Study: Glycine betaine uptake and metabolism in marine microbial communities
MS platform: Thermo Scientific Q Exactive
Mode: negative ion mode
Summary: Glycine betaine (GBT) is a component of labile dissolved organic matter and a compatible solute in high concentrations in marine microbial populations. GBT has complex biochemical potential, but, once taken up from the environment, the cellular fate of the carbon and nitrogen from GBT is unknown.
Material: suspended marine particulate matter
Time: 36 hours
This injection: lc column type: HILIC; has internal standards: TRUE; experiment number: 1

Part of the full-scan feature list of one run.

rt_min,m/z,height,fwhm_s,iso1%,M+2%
15.28,125.0346,1.9e5,16,-,-
15.28,123.0190,1.7e5,7,-,-
15.28,160.0509,1.7e5,19,-,-
15.28,202.0730,1.7e5,14,-,-
15.28,146.0351,1.6e5,10,-,-
15.28,133.0397,1.2e5,16,-,-
15.28,140.0456,1.1e5,12,-,-
15.28,203.9285,1.1e5,9,-,-
15.28,94.0286,9.6e4,7,-,-
15.29,148.0507,5.2e5,7,-,-
15.29,150.0664,4.3e5,19,-,-
15.29,159.0668,3.7e5,11,-,-
15.29,82.0399,3.6e5,11,-,-
15.29,90.0086,2.9e5,6,-,-
15.29,65.9972,2.2e5,20,-,-
15.29,93.0082,2.0e5,14,-,-
15.29,105.9348,1.7e5,21,-,-
15.29,119.0241,1.3e5,9,-,-
15.29,338.8958,9.8e4,8,-,-
15.34,66.0085,6.2e5,14,-,-
15.34,173.0461,1.7e5,10,-,-
15.34,114.9351,1.7e5,35,-,-
15.34,166.0616,1.3e5,11,-,-
15.34,84.0192,1.3e5,7,-,-
15.34,135.0302,9.7e4,7,-,-
15.34,89.0232,8.9e4,11,-,-
15.37,183.0669,8.9e4,10,-,-
15.37,244.9035,8.2e4,4,-,-
15.39,171.0669,3.8e5,13,-,-
15.39,133.0509,3.4e5,17,-,-
15.39,161.0460,1.9e5,18,-,-
15.39,144.0558,1.8e5,26,-,-
15.39,96.0080,1.7e5,12,-,-
15.39,249.9703,1.4e5,31,-,-
15.39,228.0891,1.0e5,10,-,-
15.40,136.0506,6.2e5,4,-,-
15.40,82.0286,5.1e5,15,-,-
15.40,123.0553,3.9e5,13,-,-
15.40,95.0240,3.5e5,5,-,-
15.40,175.0619,3.2e5,14,-,-
15.40,108.0192,3.2e5,18,-,-
15.40,111.0553,3.1e5,5,-,-
15.40,149.0459,2.4e5,15,-,-
15.40,97.0396,2.3e5,14,-,-
15.40,114.0185,2.0e5,37,-,-
15.40,166.0535,1.5e5,15,-,-
15.40,96.0556,1.3e5,15,-,-
15.42,137.9395,8.0e4,7,-,-
15.43,63.9995,1.5e5,20,-,-
15.45,72.9922,1.0e5,7,-,-
15.45,141.0005,8.5e4,7,-,-
15.46,100.0393,1.3e5,8,-,-
15.48,61.0028,2.6e5,9,-,-
15.48,87.0076,1.7e5,33,-,-
15.50,339.9045,1.7e5,43,-,-
15.50,274.9093,1.4e5,10,-,-
15.51,101.0233,1.4e5,11,-,-
15.53,253.9027,1.6e5,41,-,-
15.53,322.9190,1.0e5,8,-,-
15.54,61.0044,4.1e5,9,-,-
15.54,171.1382,1.0e5,6,-,-
15.54,116.9333,1.0e5,10,-,-
15.56,256.9111,1.9e5,86,-,-
15.57,133.9841,1.6e5,65,-,-
15.59,158.9927,1.5e5,10,-,-
15.59,84.0079,1.5e5,11,-,-
15.60,61.0271,2.9e5,15,-,-
15.60,256.8906,1.2e5,8,-,-
15.62,61.0052,2.5e5,8,-,-
15.62,228.0038,1.8e5,16,-,-
15.62,129.0911,1.1e5,13,-,-
15.62,146.0237,8.6e4,16,-,-
15.64,188.9539,2.4e5,34,-,-
15.67,131.0353,5.5e5,20,-,-
15.67,256.9468,1.7e5,34,-,-
15.67,99.9247,1.6e5,32,-,-
15.67,232.9241,1.5e5,27,-,-
15.67,314.8814,1.2e5,12,-,-
15.67,150.9586,1.1e5,10,-,-
15.68,112.9982,1.3e5,10,-,-
15.70,114.9350,1.9e5,13,-,-
15.70,237.1244,7.5e4,7,-,-
15.71,73.0283,2.2e5,33,-,-
15.73,117.9276,1.9e5,35,-,-
15.73,125.0346,1.2e5,12,-,-
15.73,338.8962,1.2e5,18,-,-
15.73,174.9737,9.1e4,10,-,-
15.74,60.9569,3.1e5,8,-,-
15.74,191.9754,1.4e5,7,-,-
15.76,133.9841,2.1e5,6,-,-
15.76,222.9147,1.9e5,114,-,-
15.76,198.9555,1.1e5,5,-,-
15.79,94.9794,5.8e5,130,-,-
15.79,187.0620,1.5e5,22,-,-
15.81,222.9298,1.3e5,39,-,-
15.81,101.0232,1.1e5,8,-,-
15.82,61.0035,3.1e5,22,-,-
15.82,84.0079,1.5e5,71,-,-
15.82,105.9348,1.4e5,24,-,-
15.85,61.0057,2.6e5,18,-,-
15.85,141.0005,1.0e5,12,-,-
15.87,60.9566,3.9e5,31,-,-
15.87,228.0001,2.3e5,132,-,-
15.87,137.9396,8.8e4,10,-,-
15.87,125.8990,8.7e4,8,-,-
15.90,131.0354,4.7e5,13,-,-
15.90,89.0231,1.1e5,10,-,-
15.90,112.9845,1.0e5,23,-,-
15.92,165.0187,5.1e5,16,-,-
15.92,339.9044,1.6e5,44,-,-
15.93,189.0777,1.7e5,12,-,-
15.93,112.9981,9.9e4,20,-,-
15.98,177.0774,1.9e5,12,-,-
15.98,80.0106,1.6e5,20,-,-
15.98,202.0731,1.4e5,10,-,-
15.99,121.0285,2.5e5,45,-,-
15.99,232.9240,1.3e5,10,-,-
16.01,105.9348,1.3e5,10,-,-
16.01,87.0188,1.2e5,14,-,-
16.03,244.9035,1.1e5,8,-,-
16.06,108.0192,2.1e5,21,-,-
16.06,143.1068,2.1e5,26,-,-
16.06,190.0729,9.4e4,12,-,-
16.09,61.0169,3.1e5,22,-,-
16.09,253.9028,2.1e5,25,-,-
16.10,61.9987,1.7e5,9,-,-
16.10,249.9703,1.5e5,23,-,-
16.10,96.0556,1.3e5,9,-,-
16.10,198.9556,1.2e5,16,-,-
16.10,304.9205,1.2e5,8,-,-
16.14,256.9467,1.3e5,9,-,-
16.14,88.0028,1.1e5,21,-,-
16.14,173.9769,1.0e5,8,-,-
16.15,266.4106,1.4e5,7,-,-
16.15,117.0182,1.3e5,6,-,-
16.15,80.9156,1.2e5,23,-,-
16.18,174.9736,9.2e4,15,-,-
16.20,136.0506,6.3e5,5,-,-
16.20,92.0242,6.1e5,4,-,-
16.20,65.0134,6.0e5,4,-,-
16.20,134.0350,4.4e5,5,-,-
16.20,131.0354,4.1e5,5,-,-
16.20,147.0667,2.5e5,8,-,-
16.20,99.0188,1.8e5,16,-,-
16.21,338.8963,1.1e5,5,-,-
16.21,112.9361,9.0e4,6,-,-
16.23,214.0802,2.0e5,48,-,-
16.24,98.9657,1.7e5,46,-,-
16.24,213.0731,1.7e5,9,-,-
16.24,314.8816,1.5e5,16,-,-
16.24,103.9978,9.7e4,6,-,-
16.26,129.0911,1.3e5,8,-,-
16.28,131.0353,6.9e5,4,-,-
16.28,148.0508,6.7e5,4,-,-
16.28,121.0509,6.3e5,4,-,-
16.28,157.0511,5.6e5,5,-,-
16.28,118.0400,5.6e5,4,-,-
16.28,120.0556,5.6e5,9,-,-
16.28,105.0447,5.2e5,4,-,-
16.28,171.0668,5.0e5,4,-,-
16.28,136.0506,5.0e5,4,-,-
16.28,159.0668,4.7e5,4,-,-
16.28,133.0510,3.4e5,5,-,-
16.28,124.0506,3.1e5,10,-,-
16.28,149.0460,2.0e5,8,-,-
16.28,146.0352,1.7e5,8,-,-
16.28,114.0186,1.4e5,7,-,-
16.28,143.9147,7.3e4,8,-,-
16.34,61.0171,3.8e5,6,-,-
16.34,101.0233,1.4e5,20,-,-
16.35,166.0537,1.1e5,10,-,-
16.37,122.0349,4.1e5,6,-,-
16.37,227.9986,1.8e5,7,-,-
16.37,249.9704,1.5e5,10,-,-
16.37,117.0183,1.2e5,7,-,-
16.37,87.0188,1.1e5,19,-,-
16.38,148.0508,5.3e5,6,-,-
16.38,120.0557,4.3e5,6,-,-
16.38,186.0781,2.8e5,3,-,-
16.38,138.0663,1.9e5,6,-,-
16.42,61.9981,2.0e5,8,-,-
16.42,348.8696,1.1e5,8,-,-
16.43,214.0805,2.0e5,24,-,-
16.43,338.8963,1.1e5,10,-,-
16.45,133.9841,1.9e5,110,-,-
16.48,61.0274,2.1e5,9,-,-
16.48,171.1383,1.2e5,16,-,-
16.48,146.0239,9.0e4,6,-,-
16.49,115.0390,1.9e5,7,-,-
16.51,136.0507,6.9e5,6,-,-
16.51,92.0243,6.9e5,4,-,-
16.51,82.0286,6.5e5,12,-,-
16.51,163.0618,5.7e5,7,-,-
16.51,82.0399,5.1e5,4,-,-
16.51,150.0664,4.9e5,6,-,-
16.51,107.0240,4.8e5,5,-,-
16.51,86.0236,4.0e5,8,-,-
16.51,124.0506,3.4e5,4,-,-
16.51,110.0349,3.3e5,10,-,-
16.51,125.0346,3.2e5,4,-,-
